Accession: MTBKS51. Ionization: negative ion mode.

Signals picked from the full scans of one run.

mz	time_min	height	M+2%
612.155	2.16	1.7e1	-
113.028	2.16	9.1e0	-
1693.513	2.18	4.1e0	-
183.020	2.19	1.7e1	-
161.047	2.20	2.6e1	-
152.903	2.20	1.1e1	-
162.983	2.20	7.1e0	-
103.920	2.21	1.2e1	-
113.022	2.21	1.1e1	-
101.024	2.21	7.1e0	-
472.974	2.21	3.0e0	-
132.872	2.22	5.1e0	-
174.875	2.23	4.1e0	-
408.037	2.27	2.1e1	-
1167.865	2.27	7.1e0	-
580.154	2.27	4.0e1	-
152.897	2.27	1.7e1	-
115.923	2.27	4.2e0	-
1473.447	2.28	5.2e0	-
490.064	2.29	2.8e1	-
309.120	2.30	2.8e1	-
490.074	2.30	2.6e1	-
612.151	2.30	1.7e1	-
589.032	2.31	3.7e1	-
611.136	2.31	3.5e1	-
103.922	2.33	1.1e1	-
118.994	2.34	6.1e0	-
403.042	2.37	8.8e0	-
218.877	2.38	1.1e1	-
466.071	2.38	3.8e1	-
277.982	2.40	2.6e1	-
306.077	2.40	9.1e0	-
359.037	2.40	9.1e0	-
487.054	2.42	3.5e1	-
611.143	2.42	3.1e1	-
164.037	2.42	9.1e0	-
819.252	2.42	8.1e0	-
421.965	2.42	4.1e0	-
620.048	2.43	9.9e0	-
357.089	2.44	3.8e1	-
191.036	2.44	1.9e1	-
115.921	2.44	9.1e0	-
161.050	2.45	3.2e1	-
101.022	2.45	1.7e1	-
1009.288	2.46	1.5e1	-
100.935	2.47	5.8e0	-
612.139	2.49	9.1e0	-
173.871	2.49	8.1e0	-
102.950	2.49	1.9e1	-
620.023	2.49	8.1e0	-
162.987	2.50	6.1e0	-
103.921	2.51	8.1e0	-
161.044	2.54	1.6e1	-
183.016	2.55	1.7e1	-
411.040	2.56	1.9e1	-
226.880	2.57	2.3e1	-
290.986	2.57	2.1e1	-
734.123	2.57	2.0e1	-
501.963	2.57	1.8e1	-
631.908	2.57	9.1e0	-
838.045	2.58	4.4e1	-
829.066	2.58	3.4e1	-
883.970	2.58	1.1e1	-
115.927	2.58	9.1e0	-
494.919	2.58	9.1e0	-
704.946	2.58	6.1e0	-
164.025	2.59	4.5e1	-
458.944	2.59	3.9e1	-
870.989	2.59	3.8e1	-
447.997	2.59	2.9e1	-
405.117	2.59	1.8e1	-
210.897	2.60	1.4e1	-
611.154	2.62	1.6e1	-
183.019	2.63	1.7e1	-
102.950	2.64	9.3e0	-
114.055	2.65	2.4e1	-
162.985	2.65	1.0e1	-
116.928	2.66	2.1e1	-
368.995	2.66	3.8e1	-
589.048	2.66	3.1e1	-
632.161	2.66	1.9e1	-
663.074	2.66	1.4e1	-
513.911	2.66	1.0e1	-
665.091	2.66	6.4e0	-
370.003	2.67	2.2e1	-
371.011	2.67	1.8e1	-
103.923	2.67	4.1e0	-
441.938	2.68	1.4e1	-
146.938	2.69	1.2e1	-
360.036	2.70	6.1e0	-
159.893	2.74	5.1e0	-
178.972	2.75	6.1e0	-
296.005	2.76	1.8e1	-
183.019	2.76	1.5e1	-
102.946	2.76	1.4e1	-
121.026	2.77	8.1e0	-
161.043	2.77	8.1e0	-
722.219	2.79	1.5e1	-
407.025	2.79	1.1e1	-
408.034	2.79	1.0e1	-
115.919	2.79	8.1e0	-
103.918	2.80	1.0e1	-
206.976	2.80	9.9e0	-
503.933	2.83	2.5e1	-
102.953	2.83	1.7e1	-
555.174	2.83	1.5e1	-
114.952	2.83	4.1e0	-
360.017	2.84	2.8e1	-
158.939	2.84	7.1e0	-
451.057	2.85	1.1e1	-
152.898	2.85	8.1e0	-
306.082	2.86	6.3e0	-
577.997	2.87	2.0e1	-
153.054	2.88	9.5e0	-
118.989	2.88	7.1e0	-
116.928	2.90	2.5e1	-
190.929	2.91	7.1e0	-
118.995	2.91	6.1e0	-
159.893	2.91	6.1e0	-
423.025	2.91	5.0e0	-
103.922	2.92	1.2e1	-
162.988	2.93	8.1e0	-
116.931	2.94	2.1e1	-
1459.437	2.94	3.0e0	-
565.040	2.95	6.9e0	-
134.880	2.95	3.0e0	-
464.059	2.96	4.1e0	-
729.216	2.97	2.5e1	-
387.059	2.99	3.2e1	-
158.973	2.99	1.9e1	-
175.975	2.99	8.1e0	-
600.062	2.99	4.1e0	-
405.899	2.99	3.0e0	-
117.937	3.00	7.2e0	-
977.341	3.00	4.9e0	-
116.927	3.01	2.6e1	-
114.946	3.01	3.0e0	-
145.940	3.02	5.1e0	-
358.028	3.06	1.9e1	-
146.938	3.06	1.8e1	-
233.966	3.06	2.0e0	-
358.022	3.07	2.2e1	-
118.996	3.07	5.1e0	-
161.040	3.08	4.1e0	-
195.917	3.09	2.0e0	-
112.988	3.10	6.1e0	-
190.878	3.10	3.0e0	-
476.056	3.10	2.0e0	-
103.918	3.10	9.1e0	-
102.949	3.11	2.5e1	-
390.138	3.13	3.6e1	-
383.110	3.13	2.9e1	-
134.992	3.13	1.5e1	-
223.063	3.13	9.9e0	-
421.044	3.13	9.8e0	-
162.980	3.14	8.9e0	-
162.897	3.14	7.2e0	-
406.042	3.15	1.2e1	-
134.984	3.15	7.6e0	-
100.932	3.15	5.1e0	-
134.868	3.15	5.1e0	-
412.025	3.16	3.0e1	-
378.063	3.16	2.9e1	-
702.190	3.16	2.0e1	-
101.023	3.16	1.8e1	-
443.078	3.16	1.1e1	-
654.144	3.17	1.5e1	-
118.997	3.18	4.6e0	-
385.113	3.21	3.9e1	-
161.084	3.21	3.0e1	-
612.140	3.21	7.1e0	-
406.035	3.22	1.5e1	-
135.045	3.23	4.3e1	-
152.900	3.23	5.3e0	-
116.073	3.26	2.4e1	-
134.986	3.26	9.1e0	-
355.103	3.26	7.9e0	-
514.162	3.26	4.3e1	-
371.099	3.26	3.9e1	-
117.932	3.26	8.9e0	-
209.047	3.27	2.7e1	-
429.132	3.28	1.1e1	-
190.929	3.30	6.1e0	-
766.135	3.31	3.4e1	-
917.263	3.31	3.1e1	-
178.847	3.31	9.1e0	-
103.919	3.32	1.5e1	-
146.942	3.33	9.6e0	-
145.930	3.35	7.1e0	-
112.986	3.35	6.1e0	-
132.870	3.35	6.1e0	-
183.016	3.36	1.7e1	-
784.147	3.37	4.1e1	-
206.971	3.37	1.0e1	-
534.068	3.38	3.4e1	-
358.023	3.38	1.3e1	-
563.026	3.39	4.5e1	-
978.115	3.39	3.5e1	-
643.996	3.39	2.7e1	-
822.186	3.39	1.2e1	-
963.162	3.40	3.6e1	-
597.933	3.41	4.3e1	-
528.025	3.41	3.3e1	-
152.894	3.41	3.0e1	-
465.056	3.41	2.8e1	-
541.988	3.41	2.8e1	-
502.974	3.41	2.6e1	-
247.840	3.41	2.6e1	-
542.981	3.41	1.7e1	-
847.137	3.41	1.1e1	-
595.977	3.41	1.1e1	-
115.919	3.41	6.8e0	-
152.898	3.42	3.6e1	-
821.155	3.42	2.7e1	-
517.016	3.42	2.4e1	-
1046.994	3.42	2.3e1	-
511.019	3.42	1.4e1	-
311.925	3.42	1.8e1	-
785.144	3.42	1.2e1	-
811.179	3.44	9.1e0	-
551.175	3.48	3.6e1	-
183.014	3.48	1.8e1	-
363.107	3.48	4.1e0	-
145.933	3.50	8.1e0	-
103.916	3.50	7.1e0	-
100.934	3.50	5.1e0	-
174.884	3.50	5.1e0	-
480.062	3.50	5.1e0	-
486.990	3.52	1.9e1	-
102.949	3.52	1.7e1	-
132.874	3.52	5.1e0	-
1217.434	3.53	1.0e1	-
463.042	3.54	1.3e1	-
115.920	3.54	8.1e0	-
680.209	3.56	1.2e1	-
164.049	3.56	6.1e0	-
483.199	3.57	1.3e1	-
190.933	3.57	9.1e0	-
134.987	3.57	8.1e0	-
218.867	3.57	6.2e0	-
174.879	3.57	6.1e0	-
162.904	3.57	4.1e0	-
523.070	3.59	2.1e1	-
477.021	3.59	4.1e0	-
609.140	3.59	3.8e1	-
103.922	3.59	1.0e1	-
112.984	3.59	6.1e0	-
178.982	3.63	8.1e0	-
620.033	3.63	6.4e0	-
229.027	3.63	4.4e0	-
455.095	3.64	3.7e1	-
1134.312	3.64	7.1e0	-
102.950	3.64	2.1e1	-
206.973	3.65	1.5e1	-
183.017	3.66	1.5e1	-
118.995	3.67	9.1e0	-
174.877	3.67	9.1e0	-
116.928	3.68	3.5e1	-
827.302	3.68	2.0e1	-
446.089	3.69	1.3e1	-
783.181	3.69	3.0e0	-
385.111	3.70	3.5e1	-
190.050	3.70	1.8e1	-
265.070	3.70	1.6e1	-
117.924	3.70	4.1e0	-
165.903	3.70	3.0e0	-
510.093	3.71	2.0e1	-
121.026	3.71	5.1e0	-
554.030	3.74	1.3e1	-
102.946	3.74	1.3e1	-
810.173	3.74	7.1e0	-
639.121	3.74	6.1e0	-
176.853	3.74	4.1e0	-
763.171	3.75	4.4e1	-
858.160	3.75	4.3e1	-
777.176	3.75	3.8e1	-
776.181	3.75	3.4e1	-
836.120	3.75	2.8e1	-
829.106	3.75	1.9e1	-
173.870	3.75	7.1e0	-
161.047	3.75	3.1e1	-
774.198	3.75	1.5e1	-
848.131	3.75	6.5e0	-
358.032	3.76	1.9e1	-
101.024	3.77	2.4e1	-
406.020	3.77	6.1e0	-
115.919	3.79	1.3e1	-
451.058	3.81	2.2e1	-
310.094	3.81	4.5e1	-
400.101	3.83	4.5e1	-
823.156	3.83	4.1e1	-
277.069	3.83	3.7e1	-
990.212	3.83	3.4e1	-
511.989	3.83	2.7e1	-
384.756	3.83	2.4e1	-
486.047	3.83	2.3e1	-
193.052	3.83	2.3e1	-
474.103	3.83	2.2e1	-
113.025	3.83	1.9e1	-
937.302	3.84	4.3e1	-
807.204	3.84	3.4e1	-
1159.377	3.84	3.1e1	-
225.065	3.85	3.9e1	-
898.133	3.85	2.9e1	-
832.152	3.85	1.6e1	-
920.157	3.85	1.1e1	-
515.064	3.86	2.9e1	-
115.923	3.86	1.1e1	-
117.928	3.86	8.0e0	-
495.065	3.92	3.6e1	-
627.946	3.92	3.0e1	-
579.981	3.92	2.2e1	-
852.227	3.92	2.2e1	-
399.168	3.92	1.6e1	-
102.949	3.92	1.4e1	-
881.164	3.92	9.1e0	-
146.935	3.92	7.1e0	-
547.022	3.93	4.4e1	-
571.988	3.93	4.2e1	-
711.102	3.93	4.1e1	-
993.089	3.93	4.0e1	-
527.050	3.93	3.1e1	-
863.155	3.93	2.6e1	-
152.897	3.93	2.0e1	-
565.045	3.93	1.0e1	-
497.061	3.93	8.2e0	-
494.068	3.94	3.9e1	-
519.025	3.94	1.6e1	-
528.068	3.94	1.2e1	-
597.019	3.94	9.1e0	-
508.114	3.95	3.8e1	-
1030.249	3.95	2.9e1	-
554.034	3.95	1.8e1	-
507.025	3.96	2.3e1	-
916.090	3.97	3.1e1	-
208.037	3.97	2.4e1	-
917.110	3.97	1.4e1	-
115.919	3.97	1.3e1	-
740.251	3.97	6.1e0	-
474.001	3.98	3.8e1	-
581.191	3.98	1.5e1	-
295.085	3.99	3.0e1	-
723.132	3.99	2.4e1	-
624.190	3.99	2.1e1	-
531.034	4.00	2.8e1	-
727.230	4.00	2.2e1	-
845.109	4.00	1.4e1	-
781.209	4.01	2.6e1	-
191.034	4.01	2.3e1	-
784.156	4.01	1.3e1	-
161.048	4.02	4.4e1	-
137.008	4.02	4.1e1	-
836.370	4.02	3.1e1	-
532.126	4.03	2.3e1	-
195.068	4.03	4.0e1	-
747.240	4.03	3.2e1	-
739.198	4.04	2.3e1	-
492.111	4.04	2.1e1	-
469.017	4.04	1.0e1	-
460.126	4.08	2.7e1	-
102.949	4.08	2.1e1	-
145.935	4.08	7.4e0	-
183.015	4.08	1.7e1	-
734.133	4.08	1.3e1	-
134.984	4.08	7.2e0	-
769.244	4.09	8.1e0	-
784.142	4.10	1.5e1	-
695.224	4.12	1.3e1	-
100.930	4.12	7.1e0	-
748.133	4.13	1.6e1	-
748.269	4.13	7.1e0	-
103.919	4.14	1.2e1	-
134.991	4.14	8.1e0	-
267.084	4.15	2.8e1	-
657.667	4.15	1.4e1	-
1360.399	4.15	1.3e1	-
1359.353	4.16	2.5e1	-
461.140	4.17	2.9e1	-
271.019	4.18	3.5e1	-
390.124	4.18	1.1e1	-
229.021	4.18	6.7e0	-
660.124	4.19	2.7e1	-
223.059	4.19	2.2e1	-
186.026	4.19	9.8e0	-
579.129	4.19	8.1e0	-
194.079	4.19	7.1e0	-
207.029	4.19	2.3e1	-
133.016	4.20	3.3e1	-
149.023	4.20	2.3e1	-
150.033	4.20	1.7e1	-
422.972	4.20	1.4e1	-
100.933	4.20	9.1e0	-
134.985	4.22	7.1e0	-
262.865	4.22	6.1e0	-
814.313	4.23	2.5e1	-
401.185	4.24	4.3e1	-
778.274	4.24	2.1e1	-
579.208	4.24	1.1e1	-
137.007	4.25	4.3e1	-
665.232	4.25	1.0e1	-
